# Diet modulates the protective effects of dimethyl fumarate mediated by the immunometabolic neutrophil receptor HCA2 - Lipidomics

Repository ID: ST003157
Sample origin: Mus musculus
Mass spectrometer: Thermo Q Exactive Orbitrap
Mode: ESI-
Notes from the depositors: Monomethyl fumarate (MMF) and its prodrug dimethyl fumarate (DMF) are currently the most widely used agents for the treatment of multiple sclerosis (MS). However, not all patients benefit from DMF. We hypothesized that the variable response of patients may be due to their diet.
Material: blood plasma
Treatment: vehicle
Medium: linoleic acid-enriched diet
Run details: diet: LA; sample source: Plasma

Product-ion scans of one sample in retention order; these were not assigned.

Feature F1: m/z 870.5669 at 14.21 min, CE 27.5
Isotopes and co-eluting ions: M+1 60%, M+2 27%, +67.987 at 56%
63.054:19 80.012:19 83.995:19 89.965:19 91.972:45 91.978:66 112.987:20 135.040:22 168.044:37 283.243:30 306.285:22 327.234:100 413.718:22 419.877:22 459.286:22 479.578:23 492.349:40 810.656:38

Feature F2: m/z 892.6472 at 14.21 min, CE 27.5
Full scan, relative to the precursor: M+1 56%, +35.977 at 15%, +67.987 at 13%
91.973:52 91.979:43 131.103:19 283.243:66 303.232:42 327.234:100 504.387:21 522.391:22 776.643:24 832.623:33

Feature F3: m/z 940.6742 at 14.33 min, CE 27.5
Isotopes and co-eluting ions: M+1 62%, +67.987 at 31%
91.975:33 112.987:100 130.947:6 168.043:6 231.927:6 256.097:7 327.379:6 387.868:6 473.713:6 545.433:6

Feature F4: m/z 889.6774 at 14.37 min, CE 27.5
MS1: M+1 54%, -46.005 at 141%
61.988:100 68.036:5 91.973:22 114.049:6 154.107:7 186.004:6 187.888:7 285.318:7 301.802:7 687.694:8

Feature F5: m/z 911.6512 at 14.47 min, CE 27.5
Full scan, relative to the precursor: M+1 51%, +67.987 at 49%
69.049:4 91.976:22 112.987:100 144.942:5 166.882:5 168.044:6 175.139:6 258.162:5 431.273:5 607.274:6 666.430:6 783.642:17

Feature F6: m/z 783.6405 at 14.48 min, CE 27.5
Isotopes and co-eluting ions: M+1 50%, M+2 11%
78.959:33 91.973:28 96.873:7 168.044:100 182.796:9 259.186:8 295.079:9 348.075:9 716.578:10 783.639:92

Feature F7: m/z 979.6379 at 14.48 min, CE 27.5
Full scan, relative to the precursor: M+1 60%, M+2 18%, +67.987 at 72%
91.972:12 91.977:27 112.987:100 136.086:9 204.995:9 225.262:10 247.762:10 461.150:10 491.717:11 783.636:24

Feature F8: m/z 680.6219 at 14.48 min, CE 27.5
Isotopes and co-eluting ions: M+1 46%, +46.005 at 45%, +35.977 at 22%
91.973:57 91.979:41 240.982:23 364.358:34 365.342:75 381.339:31 406.370:35 420.385:100 468.867:27 552.174:21 680.621:90

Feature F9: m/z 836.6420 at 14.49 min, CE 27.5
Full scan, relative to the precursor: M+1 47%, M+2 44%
91.976:100 96.919:26 98.878:24 119.037:28 134.826:35 134.949:31 255.231:36 259.231:29 281.247:45 507.994:32 593.687:36 775.224:33

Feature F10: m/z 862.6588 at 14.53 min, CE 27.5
66.970:22 69.074:24 91.975:100 280.779:26 329.249:59 344.813:27 542.315:29 629.196:27

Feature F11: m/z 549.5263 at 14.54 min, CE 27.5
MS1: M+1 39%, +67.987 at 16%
59.065:3 61.061:4 84.060:4 87.989:3 91.974:11 133.161:4 172.133:4 549.525:100

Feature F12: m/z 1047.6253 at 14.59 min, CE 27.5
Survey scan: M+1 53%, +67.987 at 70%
91.973:34 91.979:18 112.987:100 113.994:9 208.929:9 486.788:9
